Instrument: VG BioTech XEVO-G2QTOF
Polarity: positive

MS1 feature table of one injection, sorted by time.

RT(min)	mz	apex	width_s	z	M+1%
9.41	163.036	2.2e2	5	-	-
9.41	281.249	2.8e2	2	-	-
9.42	623.260	5.3e2	4	-	-
9.42	140.991	1.5e2	2	-	-
9.42	101.070	1.4e2	2	-	-
9.42	225.168	1.2e2	2	-	-
9.43	652.255	1.5e2	1	-	-
9.43	255.227	1.8e2	3	-	-
9.43	313.275	1.3e2	1	-	-
9.43	186.979	3.8e2	5	-	-
9.43	227.198	1.3e2	4	-	-
9.44	331.286	2.3e2	3	-	-
9.44	255.233	2.2e2	2	-	-
9.44	625.271	1.7e2	3	-	-
9.44	158.001	1.5e2	3	-	-
9.44	121.066	1.3e2	3	-	-
9.45	113.019	2.5e2	3	-	-
9.45	149.929	1.8e2	5	-	-
9.45	624.278	2.4e2	4	-	-
9.45	223.990	2.4e2	5	-	-
9.45	153.129	1.8e2	4	-	-
9.47	142.122	4.9e2	2	-	-
9.47	90.506	4.3e2	6	-	-
9.47	101.071	1.4e2	4	-	-
9.47	213.184	1.3e2	3	-	-
9.48	224.164	7.9e2	19	-	-
9.48	281.247	2.7e2	3	-	-
9.48	184.983	4.5e2	3	-	-
9.48	130.048	2.1e2	4	-	-
9.48	176.090	1.6e2	5	-	-
9.48	165.981	1.5e2	3	-	-
9.49	188.958	1.8e2	5	-	-
9.49	689.203	1.6e2	2	-	-
9.49	160.097	1.3e2	3	-	-
9.49	91.506	2.7e2	1	-	-
9.49	297.241	1.6e2	7	-	-
9.50	689.227	1.3e2	2	-	-
9.50	176.094	1.5e2	2	-	-
9.50	156.993	1.3e2	4	-	-
9.51	131.531	1.7e2	1	-	-
9.51	151.032	1.4e2	3	-	-
9.51	190.957	2.2e2	5	-	-
9.51	652.252	1.8e2	2	-	-
9.51	132.531	1.5e2	6	-	-
9.53	90.509	2.6e2	2	-	-
9.53	609.268	1.5e2	2	-	-
9.53	140.995	2.9e2	4	-	-
9.53	149.931	1.7e2	3	-	-
9.53	652.241	1.7e2	1	-	-
9.54	653.260	2.5e2	3	-	-
9.54	91.504	1.9e2	2	-	-
9.54	255.238	1.8e2	3	-	-
9.54	169.085	2.9e2	3	-	-
9.55	223.986	1.6e2	5	-	-
9.55	186.979	3.3e2	4	-	-
9.55	255.227	2.2e2	3	-	-
9.55	131.535	2.0e2	3	-	-
9.55	143.959	1.2e2	4	-	-
9.55	279.234	4.9e2	1	-	-
9.55	112.518	3.3e2	2	-	-
9.55	130.050	1.7e2	2	-	-
9.55	142.084	1.2e2	1	-	-
9.56	284.911	2.4e2	2	-	-
9.56	158.115	1.6e2	4	-	-
9.56	113.102	1.4e2	2	-	-
9.56	128.107	1.2e2	4	-	-
9.56	153.127	1.9e2	2	-	-
9.57	94.044	1.8e2	3	-	-
9.57	140.999	1.2e2	1	-	-
9.57	141.984	2.2e2	2	-	-
9.57	227.200	1.4e2	5	-	-
9.57	182.959	1.3e2	4	-	-
9.58	149.928	1.7e2	1	-	-
9.58	169.088	1.4e2	2	-	-
9.58	255.234	2.1e2	3	-	-
9.58	130.052	1.8e2	2	-	-
9.58	158.958	1.2e2	5	-	-
9.59	142.129	2.3e2	1	-	-
9.59	91.505	2.0e2	1	-	-
9.59	195.993	1.7e2	5	-	-
9.59	151.033	2.4e2	6	-	-
9.59	381.079	2.0e2	2	-	-
9.59	281.252	1.5e2	1	-	-
9.59	114.013	1.4e2	2	-	-
9.59	142.992	1.3e2	2	-	-
9.59	163.041	1.8e2	7	-	-
9.59	147.926	1.8e2	5	-	-
9.59	141.979	1.2e2	2	-	-
9.60	148.061	1.8e2	2	-	-
9.60	496.330	1.4e2	1	-	-
9.60	163.036	2.7e2	3	-	-
9.61	279.233	2.1e2	5	-	-
9.61	131.534	1.6e2	5	-	-
9.61	279.228	2.7e2	5	-	-
9.61	158.962	1.9e2	4	-	-
9.61	113.018	2.6e2	3	-	-
9.61	169.085	2.4e2	4	-	-
9.61	281.246	1.5e2	1	-	-
9.62	186.981	4.0e2	12	-	-
9.62	223.989	2.1e2	4	-	-
9.62	110.019	1.8e2	8	-	-
9.62	130.049	1.7e2	5	-	-
9.62	355.420	1.3e2	3	-	-
9.62	176.094	1.3e2	1	-	-
9.63	135.082	1.6e2	5	-	-
9.63	91.501	1.6e2	6	-	-
9.63	113.100	1.4e2	4	-	-
9.65	297.241	2.0e2	3	-	-
9.65	188.957	1.2e2	2	-	-
9.66	101.070	2.0e2	5	-	-
9.67	255.231	3.6e2	3	-	-
9.67	608.282	1.5e2	4	-	-
9.68	482.320	2.8e2	2	-	-
9.68	169.086	2.8e2	3	-	-
9.68	113.101	1.9e2	1	-	-
9.68	188.962	1.4e2	2	-	-
9.68	381.071	1.6e2	5	-	-
9.69	223.988	2.6e2	2	-	-
9.69	91.504	2.0e2	5	-	-
9.69	140.996	1.8e2	3	-	-
9.70	190.960	2.0e2	1	-	-
9.71	142.122	4.2e2	6	-	-
9.71	112.519	2.7e2	6	-	-
9.71	153.128	1.5e2	6	-	-
9.71	151.038	1.5e2	2	-	-
9.71	624.283	1.4e2	1	-	-
9.72	158.004	2.3e2	3	-	-
9.72	139.987	6.0e2	10	-	-
9.72	255.230	4.2e2	3	-	-
9.72	130.048	2.2e2	2	-	-
9.74	121.064	1.8e2	1	-	-
9.74	279.234	1.7e2	3	-	-
9.74	284.912	1.7e2	3	-	-
9.74	190.956	1.8e2	2	-	-
9.74	148.063	1.5e2	2	-	-
9.74	143.957	1.5e2	4	-	-
9.74	624.271	1.3e2	3	-	-
9.75	163.037	2.2e2	3	-	-
9.75	141.980	1.7e2	2	-	-
9.75	130.006	1.5e2	2	-	-
9.75	158.959	1.9e2	5	-	-
9.76	112.519	3.2e2	2	-	-
9.76	135.080	1.5e2	2	-	-
9.76	284.904	1.3e2	4	-	-
9.76	128.105	2.2e2	1	-	-
9.76	147.929	1.6e2	4	-	-
9.76	182.960	2.0e2	2	-	-
9.77	255.231	2.5e2	2	-	-
9.77	169.088	1.4e2	3	-	-
9.77	141.983	3.1e2	5	-	-
9.78	113.016	3.7e2	7	-	-
9.78	114.017	1.9e2	1	-	-
9.78	223.986	1.8e2	4	-	-
9.78	160.098	1.6e2	2	-	-
9.79	454.292	2.0e2	4	-	-
9.79	110.020	2.4e2	1	-	-
9.79	188.958	1.9e2	4	-	-
9.79	128.107	1.4e2	4	-	-
9.79	624.279	1.4e2	4	-	-
9.80	454.286	2.4e2	5	-	-
9.80	224.164	7.6e2	6	-	-
9.80	283.258	1.3e2	5	-	-
9.83	94.044	2.5e2	2	-	-
9.83	163.039	3.3e2	6	-	-
9.83	140.994	1.8e2	7	-	-
9.83	151.033	1.7e2	5	-	-
9.84	226.182	1.8e2	1	-	-
9.84	335.198	1.3e2	6	-	-
9.84	497.338	3.0e2	2	-	-
9.85	153.124	1.5e2	2	-	-
9.85	188.961	1.3e2	2	-	-
9.86	171.147	1.6e2	2	-	-
9.86	295.218	1.3e2	5	-	-
9.86	106.087	1.2e2	2	-	-
9.86	158.117	1.3e2	2	-	-
9.87	255.229	3.4e2	1	-	-
9.87	263.237	1.5e2	2	-	-
9.87	163.035	1.3e2	3	-	-
9.87	687.277	1.6e2	2	-	-
9.87	624.289	1.5e2	2	-	-
9.88	113.099	1.5e2	3	-	-
9.88	176.090	1.4e2	10	-	-
9.88	149.930	2.2e2	4	-	-
9.89	131.533	2.7e2	6	-	-
9.89	101.070	1.3e2	2	-	-
9.89	186.981	3.4e2	1	-	-
9.89	255.231	3.4e2	4	-	-
9.89	497.336	1.6e2	3	-	-
9.90	522.356	7.7e2	5	1	29
9.90	169.086	2.1e2	4	-	-
9.90	147.932	1.6e2	4	-	-
9.91	283.257	2.2e2	1	-	-
9.91	225.191	2.1e2	2	-	-
9.91	279.232	3.3e2	2	-	-
9.91	153.131	1.7e2	2	-	-
9.91	132.531	1.5e2	3	-	-
9.91	227.201	1.3e2	4	-	-
9.91	223.988	3.2e2	3	-	-
9.92	284.913	1.7e2	2	-	-
9.92	295.227	1.3e2	4	-	-
9.92	283.270	1.2e2	2	-	-
9.92	158.002	1.5e2	4	-	-
9.93	158.960	1.4e2	2	-	-
9.93	281.240	1.9e2	3	-	-
9.93	110.020	1.4e2	2	-	-
9.94	182.963	1.8e2	4	-	-
9.94	381.079	1.4e2	1	-	-
9.94	141.981	3.2e2	2	-	-
9.94	277.220	2.4e2	1	-	-
9.94	484.337	1.7e2	2	-	-
9.95	142.121	3.7e2	10	-	-
9.95	131.533	1.9e2	5	-	-
9.95	139.988	5.2e2	5	-	-
9.95	255.233	3.6e2	4	-	-
9.95	224.172	3.2e2	2	-	-
9.95	186.980	3.1e2	3	-	-
9.95	128.105	1.8e2	5	-	-
9.96	130.049	2.2e2	9	-	-
9.96	148.061	1.5e2	2	-	-
9.96	111.521	5.2e2	8	-	-
9.96	113.019	2.0e2	3	-	-
9.96	188.955	1.6e2	4	-	-
9.96	422.279	1.6e2	5	-	-
9.96	295.222	1.3e2	2	-	-
9.97	156.990	2.4e2	5	-	-
9.97	456.305	2.3e2	1	-	-
9.97	121.067	1.3e2	2	-	-
9.97	484.339	4.1e2	3	-	-
9.97	477.240	2.3e2	5	-	-
9.97	297.242	1.6e2	7	-	-
10.00	142.125	2.1e2	6	-	-
10.00	148.058	2.0e2	4	-	-
10.00	101.071	1.5e2	5	-	-
10.01	94.044	3.1e2	1	-	-
10.01	478.370	1.9e2	5	-	-
10.01	158.114	1.4e2	5	-	-
10.01	690.215	1.6e2	1	-	-
10.01	225.166	1.3e2	2	-	-
10.02	421.275	4.6e2	4	-	-
10.02	113.017	3.6e2	2	-	-
10.02	186.985	2.4e2	4	-	-
10.02	182.963	1.4e2	3	-	-
10.02	190.957	1.3e2	5	-	-
10.02	689.211	2.2e2	1	-	-
10.02	91.506	1.5e2	3	-	-
10.03	620.263	2.3e2	3	-	-
10.03	151.034	2.3e2	2	-	-
10.03	670.273	1.4e2	2	-	-
10.04	642.234	8.6e2	4	-	-
10.04	691.229	4.5e2	5	-	-
10.04	693.232	3.2e2	3	-	-
10.04	90.501	2.9e2	2	-	-
10.04	653.263	2.5e2	4	-	-
10.04	685.266	1.8e2	3	-	-
10.04	669.253	4.8e2	4	-	-
10.04	622.275	4.0e2	3	-	-
10.04	692.220	3.6e2	3	-	-
10.04	688.227	2.5e2	4	-	-
10.04	141.980	1.6e2	3	-	-
10.05	644.231	7.7e2	4	-	-
10.05	687.233	5.3e2	4	1	53
10.05	223.984	1.8e2	3	-	-
10.05	638.258	1.7e2	3	-	-
10.05	283.268	1.7e2	2	-	-
10.05	671.262	1.6e2	3	-	-
10.05	707.222	1.6e2	3	-	-
10.05	113.100	1.5e2	10	-	-
10.05	149.930	1.4e2	7	-	-
10.06	691.214	4.3e2	5	-	-
10.06	660.226	2.3e2	4	-	-
10.06	691.249	2.2e2	3	-	-
10.06	110.020	1.8e2	3	-	-
10.06	128.108	1.4e2	2	-	-
10.07	657.209	8.0e2	2	-	-
10.07	637.268	4.1e2	3	-	-
10.07	659.212	3.4e2	2	-	-
10.07	669.280	1.9e2	2	-	-
10.07	677.224	1.9e2	4	1	58
10.07	112.517	2.5e2	3	-	-
10.07	689.201	1.5e2	3	-	-
10.08	676.246	1.9e2	3	-	-
10.08	153.129	1.2e2	3	-	-
10.08	638.271	1.7e2	2	-	-
10.08	279.234	1.7e2	4	-	-
10.09	186.977	4.0e2	3	-	-
10.09	637.253	3.0e2	2	-	-
10.09	151.032	1.7e2	1	-	-
10.09	279.154	1.8e2	2	-	-
10.10	91.503	3.1e2	1	-	-
10.10	131.532	2.8e2	3	-	-
10.10	658.208	1.8e2	1	-	-
10.10	637.273	2.3e2	1	-	-
10.10	381.076	1.7e2	3	-	-
10.11	149.023	7.6e2	6	-	-
10.11	160.982	1.8e2	2	-	-
10.11	90.506	6.3e2	5	-	-
10.11	176.089	2.1e2	2	-	-
10.11	149.929	1.7e2	2	-	-
10.12	284.911	1.9e2	2	-	-
10.12	256.918	1.8e2	2	-	-
10.12	169.081	1.9e2	3	-	-
10.12	99.511	1.6e2	3	-	-
10.12	225.198	1.4e2	1	-	-
10.12	94.545	1.4e2	4	-	-
10.13	132.531	1.3e2	2	-	-
10.13	638.280	3.1e2	1	-	-
10.13	190.956	1.6e2	3	-	-
10.13	281.246	1.4e2	5	-	-
10.13	112.519	2.6e2	4	-	-
10.13	279.156	1.9e2	3	-	-
10.16	703.222	4.8e2	3	-	-
10.16	639.283	3.8e2	4	1	30
10.16	94.044	3.5e2	3	-	-
10.16	110.020	2.7e2	2	-	-
10.16	223.991	2.6e2	4	-	-
10.16	279.237	1.6e2	3	-	-
10.16	114.015	1.4e2	3	-	-
10.16	158.986	1.3e2	5	-	-
10.16	721.243	1.3e2	3	-	-
10.16	141.982	2.5e2	6	-	-
10.16	381.082	2.1e2	4	-	-
10.16	683.284	1.7e2	3	-	-
10.17	703.235	4.9e2	3	1	52
10.17	156.990	2.4e2	3	-	-
10.17	721.217	2.0e2	1	-	-
10.17	160.097	1.6e2	4	-	-
10.17	703.213	3.0e2	6	-	-
10.17	639.297	2.8e2	2	-	-
10.17	720.213	1.6e2	2	-	-
10.18	704.224	4.3e2	2	-	-
10.18	101.070	1.5e2	5	-	-
10.18	719.208	1.6e2	2	-	-
10.18	715.258	1.4e2	3	-	-
10.18	149.932	1.8e2	2	-	-
10.18	148.058	1.7e2	2	-	-
10.19	283.259	5.8e2	1	-	-
10.19	703.225	4.4e2	2	-	-
10.19	223.988	3.5e2	7	-	-
10.19	151.036	2.2e2	5	-	-
10.19	142.990	1.3e2	1	-	-
10.20	147.930	2.4e2	4	-	-
10.20	704.241	2.2e2	1	-	-
10.20	190.954	2.1e2	2	-	-
10.20	705.223	1.7e2	1	-	-
10.20	441.299	1.4e2	2	-	-
10.20	104.105	1.3e2	2	-	-
10.20	140.992	2.0e2	2	-	-
10.20	113.098	1.8e2	2	-	-
10.20	135.079	1.4e2	2	-	-
10.20	128.105	2.2e2	2	-	-
10.20	138.054	1.3e2	2	-	-
10.21	142.122	5.0e2	7	-	-
10.21	91.503	3.2e2	3	-	-
10.21	381.078	1.8e2	3	-	-
10.21	182.959	1.6e2	1	-	-
10.21	255.227	2.6e2	2	-	-
10.22	163.042	1.2e2	1	-	-
10.22	128.109	1.2e2	2	-	-
10.22	381.085	1.2e2	1	-	-
10.23	139.988	6.2e2	11	-	-
10.23	171.148	1.6e2	2	-	-
10.24	149.027	1.4e2	4	-	-
10.24	267.270	1.3e2	3	-	-
10.24	160.097	2.0e2	1	-	-
10.24	91.506	2.0e2	2	-	-
10.24	148.062	2.0e2	7	-	-
10.24	381.073	1.8e2	1	-	-
10.25	94.044	2.9e2	2	-	-
10.25	182.962	1.8e2	1	-	-
10.25	171.152	1.2e2	2	-	-
10.26	112.519	2.9e2	6	-	-
10.26	205.190	1.9e2	2	-	-
10.26	190.961	1.4e2	3	-	-
10.26	121.064	1.5e2	2	-	-
10.27	283.263	6.0e2	6	-	-
10.27	163.037	3.0e2	5	-	-
10.27	177.052	1.3e2	2	-	-
10.27	176.088	2.4e2	2	-	-
10.28	156.994	1.6e2	2	-	-
10.28	701.282	4.3e2	3	-	-
10.28	114.014	1.4e2	1	-	-
10.28	188.955	1.5e2	2	-	-
10.28	240.163	1.3e2	3	-	-
10.28	158.115	1.2e2	2	-	-
10.29	110.017	1.9e2	1	-	-
10.29	113.101	1.4e2	4	-	-
10.29	267.264	1.4e2	5	-	-
10.29	702.285	2.2e2	2	-	-
10.29	85.076	1.8e2	3	-	-
10.29	225.198	1.8e2	3	-	-
10.30	284.266	1.9e2	4	-	-
10.30	624.277	1.5e2	2	-	-
10.30	381.077	2.0e2	4	-	-
10.30	268.081	1.2e2	4	-	-
10.30	160.101	1.8e2	3	-	-
10.30	176.092	1.5e2	2	-	-
10.30	137.966	1.4e2	5	-	-
10.31	409.270	1.8e2	3	-	-
10.31	163.040	2.1e2	4	-	-
10.31	142.992	1.2e2	3	-	-
